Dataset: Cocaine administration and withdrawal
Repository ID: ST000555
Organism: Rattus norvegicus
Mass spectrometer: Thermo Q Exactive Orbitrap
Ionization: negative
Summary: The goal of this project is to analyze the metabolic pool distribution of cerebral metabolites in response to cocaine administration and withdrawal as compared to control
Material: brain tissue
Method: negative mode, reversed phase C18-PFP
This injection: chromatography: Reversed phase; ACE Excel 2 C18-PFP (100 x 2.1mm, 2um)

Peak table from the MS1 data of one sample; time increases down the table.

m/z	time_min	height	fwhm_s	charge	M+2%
206.1	4.38	9.7e3	2	-	-
242.2	4.38	5.3e3	2	-	-
229.0	4.39	2.3e4	4	1	-
413.2	4.40	1.3e4	2	-	-
496.9	4.40	6.1e3	2	-	-
390.9	4.40	2.3e4	2	1	-
637.3	4.40	6.8e3	2	1	-
868.7	4.40	6.4e3	3	-	-
602.5	4.40	6.2e3	3	1	-
331.2	4.41	3.2e4	2	1	-
346.1	4.42	1.6e4	2	-	-
297.3	4.42	1.4e4	2	1	-
675.2	4.42	7.1e3	3	-	-
459.3	4.43	7.1e3	2	-	-
955.3	4.43	1.3e4	3	-	-
581.2	4.44	8.4e3	3	1	-
304.2	4.45	8.7e3	2	-	-
343.2	4.45	5.3e3	3	-	-
493.3	4.46	2.8e4	2	1	-
235.2	4.46	2.2e4	2	-	-
621.2	4.46	8.0e3	2	-	-
466.3	4.46	7.2e3	3	-	-
559.2	4.46	6.4e3	4	1	-
154.2	4.46	5.5e3	2	-	-
239.1	4.47	6.3e3	3	-	-
798.4	4.47	5.9e3	2	-	-
355.1	4.47	1.7e4	2	-	-
279.3	4.47	1.3e4	2	-	-
338.3	4.47	7.5e3	2	-	-
793.7	4.47	6.9e3	3	1	-
314.1	4.49	5.4e3	3	-	-
955.2	4.51	1.8e4	3	-	-
235.2	4.51	3.1e4	3	-	-
515.3	4.51	2.6e4	2	1	19
528.3	4.51	1.4e4	2	1	15
704.8	4.51	5.7e3	1	-	-
883.0	4.52	1.5e4	3	-	-
599.1	4.52	1.0e4	2	1	-
550.3	4.52	8.5e3	2	1	-
424.3	4.53	2.0e4	2	-	-
355.2	4.54	2.6e4	2	-	-
166.2	4.54	2.6e4	2	-	-
438.9	4.54	1.7e4	2	-	-
356.5	4.54	1.1e4	10	-	-
367.3	4.54	1.1e4	2	-	-
461.2	4.54	6.7e3	3	-	-
751.9	4.54	5.7e3	3	-	-
390.3	4.54	5.6e3	3	-	-
268.1	4.54	5.5e3	2	-	-
444.3	4.54	2.1e4	2	1	-
281.2	4.54	7.0e3	3	-	-
544.7	4.54	5.4e3	3	-	-
341.2	4.55	3.5e4	2	1	-
425.1	4.55	1.4e4	3	-	-
436.2	4.55	1.1e4	2	-	-
244.2	4.55	7.2e3	2	-	-
607.4	4.55	6.4e3	3	-	-
329.2	4.55	5.8e3	3	-	-
201.0	4.55	5.6e3	5	-	-
552.4	4.55	5.4e3	5	-	-
211.1	4.56	1.7e4	2	-	-
736.5	4.56	1.4e4	2	1	-
174.2	4.57	8.8e3	2	-	-
357.1	4.57	7.6e3	4	-	-
397.3	4.58	2.4e4	2	1	18
297.2	4.58	2.3e4	2	1	-
215.2	4.58	1.5e4	2	-	-
505.4	4.58	6.6e3	3	-	-
381.3	4.58	5.6e3	3	-	-
403.3	4.58	1.4e4	2	-	-
283.2	4.58	1.1e4	5	1	-
380.7	4.58	7.2e3	3	-	-
307.2	4.59	1.3e4	2	1	-
383.3	4.60	6.4e3	2	-	-
476.3	4.61	7.6e3	2	-	-
933.2	4.61	5.5e3	2	-	-
262.1	4.62	1.9e4	2	1	-
264.2	4.62	8.9e3	2	-	-
423.3	4.62	5.9e3	2	-	-
356.9	4.62	5.8e3	4	-	-
356.2	4.62	6.3e3	4	-	-
621.4	4.63	3.0e4	2	1	-
898.9	4.63	9.3e3	2	-	-
643.3	4.63	7.3e3	4	1	-
770.5	4.63	6.6e3	2	-	-
310.4	4.64	9.6e3	1	-	-
416.4	4.64	5.9e3	12	-	-
328.7	4.64	5.9e3	2	-	-
452.3	4.65	1.8e4	5	1	-
398.8	4.65	1.5e4	2	-	-
474.3	4.65	9.9e3	7	-	-
421.2	4.65	9.2e3	2	-	-
463.3	4.65	7.9e3	2	-	-
504.8	4.65	6.7e3	3	-	-
228.4	4.65	6.6e3	4	-	-
236.1	4.65	6.3e3	1	1	-
631.2	4.65	5.8e3	3	-	-
482.5	4.65	5.6e3	3	1	-
736.6	4.65	5.3e3	3	-	-
955.7	4.65	5.3e3	3	1	-
